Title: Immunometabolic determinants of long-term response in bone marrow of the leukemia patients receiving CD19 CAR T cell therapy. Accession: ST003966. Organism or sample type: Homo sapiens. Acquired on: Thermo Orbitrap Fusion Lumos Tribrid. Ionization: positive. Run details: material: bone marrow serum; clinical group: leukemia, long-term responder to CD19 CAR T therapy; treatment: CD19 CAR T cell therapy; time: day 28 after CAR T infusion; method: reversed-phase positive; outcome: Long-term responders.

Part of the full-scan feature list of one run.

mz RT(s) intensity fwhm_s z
811.9932 399 7.7e5 3 -
169.0859 399 1.6e6 7 1
304.0565 399 1.3e6 2 -
268.1908 400 3.9e6 3 1
120.0807 400 2.4e6 3 1
490.2858 400 2.2e6 3 1
265.1629 400 1.4e6 10 -
318.1912 400 1.2e6 5 1
328.2331 400 6.8e5 3 -
290.1601 400 6.8e5 7 1
344.2067 401 1.1e6 3 1
218.2116 401 7.1e5 3 -
456.2018 401 1.9e6 2 1
597.7677 401 1.5e6 3 2
690.7995 401 9.4e5 2 2
126.0913 402 1.0e6 13 -
130.0079 402 9.3e5 42 -
199.0965 402 8.6e5 2 -
1050.4727 402 2.7e6 2 1
245.1361 402 2.4e6 2 -
223.1542 402 1.6e6 3 -
268.2119 402 1.1e6 3 -
503.3065 402 1.0e6 2 1
525.2882 402 7.1e5 2 -
113.9637 403 2.0e6 6 -
283.0077 403 1.7e6 2 -
285.0058 403 1.3e6 2 -
251.1755 403 1.2e6 2 -
267.9791 403 8.6e5 2 -
265.9812 403 8.2e5 2 -
276.1264 405 1.2e6 3 -
352.1656 405 8.5e5 2 -
260.1857 405 4.2e6 3 1
655.2807 405 3.2e6 2 2
864.4087 405 2.2e6 2 1
534.3120 405 1.5e6 2 1
544.1194 405 9.7e5 2 -
126.1364 406 8.6e5 4 -
372.2591 406 8.8e5 4 -
564.3588 407 3.5e6 3 1
